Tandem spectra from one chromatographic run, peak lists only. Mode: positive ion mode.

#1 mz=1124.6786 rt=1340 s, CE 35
994.541, 46
995.564, 67
1038.633, 42
1065.696, 705
1066.653, 999
1105.651, 172
1106.597, 244

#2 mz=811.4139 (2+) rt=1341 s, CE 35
666.196, 122
679.839, 225
680.507, 354
722.719, 134
736.615, 999
737.528, 242
787.765, 58
788.578, 134
793.128, 80
793.995, 60
802.040, 49
1065.537, 48
1066.623, 60
1164.480, 157
1165.536, 119
1221.526, 54
1222.573, 54

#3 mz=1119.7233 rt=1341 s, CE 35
651.421, 474
774.094, 501
887.287, 353
897.483, 235
997.645, 999
1031.953, 882
1043.870, 119
1055.367, 495
1056.607, 156
1101.559, 264

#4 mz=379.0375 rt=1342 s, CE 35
310.047, 387
310.943, 999

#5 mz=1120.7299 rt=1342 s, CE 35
350.073, 56
516.057, 43
531.393, 42
650.901, 213
665.384, 61
666.196, 183
687.319, 155
758.152, 163
759.487, 141
765.722, 57
778.317, 273
829.190, 62
835.471, 121
877.869, 130
890.054, 377
894.670, 40
896.239, 100
922.549, 116
955.954, 160
959.573, 217
964.448, 342
989.892, 999
994.773, 103
1007.734, 211
1035.757, 207
1063.735, 116
1092.815, 209
1093.936, 124
1102.567, 51

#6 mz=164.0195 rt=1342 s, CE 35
73.023, 64
76.096, 60
104.083, 336
105.073, 999
121.077, 112

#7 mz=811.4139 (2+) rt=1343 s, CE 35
308.169, 46
666.118, 171
680.121, 680
680.976, 116
722.715, 130
727.709, 59
736.327, 631
737.138, 999
788.108, 245
788.970, 74
793.193, 127
794.061, 58
801.894, 85
994.396, 61
1065.457, 105
1066.477, 70
1164.528, 216
1165.540, 177
1166.573, 53
1221.490, 84
1222.579, 84

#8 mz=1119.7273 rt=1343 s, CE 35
539.213, 125
691.647, 673
765.273, 92
795.228, 156
796.151, 124
1031.650, 369
1047.147, 206
1054.418, 241
1068.451, 414
1083.354, 76
1087.828, 218
1098.172, 999
1101.412, 187

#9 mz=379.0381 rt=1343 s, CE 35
310.058, 319
311.015, 999

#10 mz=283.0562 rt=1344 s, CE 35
130.156, 999
247.290, 42
265.188, 60

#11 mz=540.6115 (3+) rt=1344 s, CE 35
186.067, 60
211.175, 58
308.030, 144
327.604, 51
339.084, 130
354.851, 91
360.290, 53
379.082, 43
392.161, 55
411.410, 92
419.298, 77
441.385, 92
443.239, 172
467.917, 60
481.196, 166
483.680, 64
496.734, 79
503.689, 230
517.719, 165
522.421, 274
524.811, 75
533.047, 266
727.933, 93
736.327, 999
791.136, 40
868.695, 200

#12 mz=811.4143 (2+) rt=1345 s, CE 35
665.775, 75
666.551, 65
680.065, 497
680.958, 93
722.694, 127
727.784, 41
736.628, 999
737.454, 183
788.143, 190
793.190, 80
794.079, 47
801.801, 54
1065.484, 78
1066.470, 52
1164.493, 156
1165.510, 113
1166.569, 40
1221.637, 74
1222.617, 49

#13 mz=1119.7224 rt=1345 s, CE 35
655.193, 346
889.242, 187
894.998, 675
923.012, 948
1045.504, 999
1055.477, 115
1091.467, 679
1101.191, 385

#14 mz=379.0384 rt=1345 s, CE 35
310.099, 402
310.954, 999

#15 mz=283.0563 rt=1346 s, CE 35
130.046, 999
247.231, 147
265.198, 230
266.206, 41

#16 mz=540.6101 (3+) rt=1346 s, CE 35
307.977, 89
310.384, 116
319.032, 337
342.232, 328
343.878, 235
361.516, 467
385.560, 303
393.776, 291
401.509, 339
420.034, 310
426.625, 98
453.292, 190
467.159, 287
471.210, 221
481.180, 282
494.574, 112
496.215, 310
496.938, 350
504.246, 502
512.128, 126
523.034, 499
626.234, 999
808.137, 173
918.446, 505

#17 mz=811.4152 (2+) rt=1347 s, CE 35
666.149, 122
666.948, 42
680.338, 675
722.779, 144
728.134, 75
736.737, 999
737.489, 312
788.268, 200
788.966, 90
793.566, 98
794.489, 64
1065.497, 51
1066.503, 62
1164.492, 110
1165.463, 151
1166.545, 46
1221.640, 52
1222.667, 61

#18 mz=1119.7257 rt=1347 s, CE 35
576.765, 161
593.066, 422
634.442, 94
793.527, 114
803.041, 436
816.558, 415
1020.785, 114
1035.613, 999
1055.352, 379
1091.703, 285

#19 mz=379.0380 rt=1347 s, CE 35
309.917, 286
310.936, 999

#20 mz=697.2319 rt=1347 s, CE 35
201.089, 90
261.091, 57
303.105, 72
305.203, 93
320.942, 58
323.258, 62
325.119, 210
337.153, 318
355.016, 713
372.857, 257
487.041, 999
499.147, 447
517.020, 761
534.823, 206
558.685, 56
605.928, 47
649.025, 244
661.208, 48
679.076, 368

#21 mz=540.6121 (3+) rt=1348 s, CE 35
273.078, 135
275.306, 88
295.218, 95
326.691, 155
336.046, 215
360.261, 193
385.101, 999
389.126, 296
491.213, 276
494.382, 366
513.314, 135
522.127, 604
522.894, 522
527.886, 464
531.737, 264
628.427, 276
679.899, 341
736.355, 650
818.490, 524
828.550, 381

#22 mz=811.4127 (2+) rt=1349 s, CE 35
666.109, 161
680.155, 519
681.027, 79
722.679, 123
736.608, 999
737.427, 206
788.168, 171
793.630, 91
801.731, 66
1065.499, 71
1066.493, 68
1164.566, 143
1165.571, 126
1166.575, 43
1221.561, 75
1222.460, 42

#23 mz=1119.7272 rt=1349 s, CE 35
1055.398, 999
1101.353, 303

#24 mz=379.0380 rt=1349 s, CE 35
309.998, 299
310.964, 999

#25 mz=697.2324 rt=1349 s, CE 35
201.209, 260
305.164, 172
309.247, 67
321.007, 118
323.258, 45
325.244, 358
337.102, 531
355.118, 999
372.880, 285
469.195, 65
487.070, 872
499.146, 221
517.021, 658
535.153, 433
606.342, 40
649.036, 359
678.994, 385

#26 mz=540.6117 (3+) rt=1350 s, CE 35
176.149, 238
205.152, 219
269.951, 63
281.284, 216
322.107, 360
327.502, 356
334.796, 250
356.441, 82
360.081, 100
380.005, 53
387.248, 140
393.732, 205
394.339, 222
409.156, 235
427.409, 176
454.771, 142
482.234, 308
497.610, 82
512.239, 375
520.127, 182
522.299, 290
523.356, 341
736.187, 999
737.108, 436

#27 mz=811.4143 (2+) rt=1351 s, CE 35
666.082, 132
680.148, 477
681.016, 108
722.392, 46
723.072, 62
728.072, 60
736.658, 999
737.481, 243
787.834, 70
788.537, 134
793.497, 56
801.835, 58
1065.474, 56
1066.425, 52
1164.554, 138
1165.589, 123
1166.659, 40
1221.551, 40
1222.536, 52

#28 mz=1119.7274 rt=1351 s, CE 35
372.147, 47
632.383, 233
749.905, 263
819.813, 566
860.094, 265
911.498, 148
937.889, 374
1083.201, 109
1089.560, 999

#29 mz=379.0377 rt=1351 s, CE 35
310.013, 308
310.968, 999

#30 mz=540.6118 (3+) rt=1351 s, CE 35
214.997, 291
238.152, 278
273.371, 144
309.838, 136
334.319, 236
362.172, 478
366.172, 266
378.501, 149
396.340, 240
404.169, 329
427.062, 255
441.622, 109
449.222, 156
455.363, 97
472.265, 127
480.298, 274
483.970, 45
491.253, 999
512.206, 197
523.205, 235
525.598, 150
532.295, 243
538.832, 236
557.035, 191
736.321, 681
872.529, 121

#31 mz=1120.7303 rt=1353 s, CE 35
446.873, 182
651.355, 42
653.564, 172
665.103, 94
680.305, 53
699.275, 142
711.212, 185
722.728, 42
738.342, 275
756.095, 141
760.029, 134
766.100, 77
766.739, 224
778.142, 340
779.016, 402
790.264, 115
877.953, 200
881.863, 122
890.157, 241
896.576, 177
904.659, 97
921.381, 265
938.771, 48
964.456, 280
969.773, 125
990.040, 999
994.617, 258
1007.779, 486
1010.678, 139
1012.329, 318
1048.495, 209
1056.332, 272
1078.100, 280
1093.856, 71
1102.580, 190

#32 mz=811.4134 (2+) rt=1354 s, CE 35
308.247, 40
666.138, 152
680.173, 640
680.957, 176
722.577, 173
723.502, 52
728.615, 42
736.317, 551
737.004, 999
737.978, 46
787.836, 78
788.552, 214
792.895, 52
793.737, 131
801.773, 48
994.372, 54
1065.457, 78
1066.493, 76
1164.524, 145
1165.570, 190
1166.540, 52
1221.588, 60
1222.586, 77

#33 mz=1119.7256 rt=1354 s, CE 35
568.878, 437
878.629, 792
895.175, 193
945.215, 999
1038.955, 450
1055.217, 314
1100.837, 929

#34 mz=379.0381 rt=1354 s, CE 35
309.988, 316
310.994, 999

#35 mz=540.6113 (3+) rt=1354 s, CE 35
273.060, 167
297.850, 164
310.177, 157
333.095, 262
359.083, 129
368.729, 314
379.586, 113
382.002, 104
383.646, 125
388.276, 187
390.020, 341
399.257, 157
401.341, 142
404.938, 147
419.946, 129
425.165, 149
430.341, 55
440.107, 299
448.456, 563
450.138, 176
452.371, 104
471.859, 52
476.406, 79
481.190, 135
494.111, 124
495.045, 356
496.132, 176
496.898, 252
511.605, 256
512.206, 299
513.946, 449
522.021, 999
523.304, 424
718.357, 68
740.806, 365
801.014, 167

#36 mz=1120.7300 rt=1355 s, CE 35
334.326, 220
379.027, 43
553.868, 56
607.216, 58
646.136, 77
651.545, 90
666.515, 145
722.579, 48
750.295, 98
778.005, 120
798.622, 176
802.690, 188
877.873, 58
879.494, 94
889.934, 186
924.550, 192
948.637, 60
989.966, 999
994.555, 58
998.348, 77
1010.687, 83
1093.662, 734

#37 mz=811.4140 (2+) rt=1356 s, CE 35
665.936, 63
666.568, 79
680.158, 438
681.010, 136
722.759, 98
728.072, 62
736.725, 999
737.593, 200
788.200, 139
789.037, 54
793.729, 74
1065.479, 59
1066.588, 55
1164.480, 103
1165.561, 139
1166.600, 42
1222.460, 58

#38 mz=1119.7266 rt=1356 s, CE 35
369.131, 343
494.326, 788
617.958, 148
711.440, 408
780.385, 156
810.219, 480
831.424, 516
957.107, 84
998.734, 174
1024.139, 903
1039.321, 137
1046.836, 362
1071.146, 582
1091.825, 999

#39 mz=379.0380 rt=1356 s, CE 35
309.927, 300
310.940, 999

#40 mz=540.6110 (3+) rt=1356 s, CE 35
213.159, 100
282.008, 92
284.852, 465
300.501, 153
313.995, 167
327.195, 105
340.671, 223
359.909, 257
383.193, 896
410.474, 802
411.684, 313
419.998, 454
427.853, 192
443.049, 260
456.543, 192
460.218, 99
481.086, 261
481.901, 114
487.750, 119
496.216, 346
506.101, 280
509.210, 125
512.156, 87
521.842, 409
523.193, 337
532.490, 363
582.750, 271
736.596, 999
809.504, 421
868.774, 280

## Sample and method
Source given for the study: Brassica oleracea var. capitata
Mass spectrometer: LTQ-FT (Thermo Fisher Scientific)
This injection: cultivar: T-767; organism: Brassica oleracea var. capitata; tissue: leaf
Study: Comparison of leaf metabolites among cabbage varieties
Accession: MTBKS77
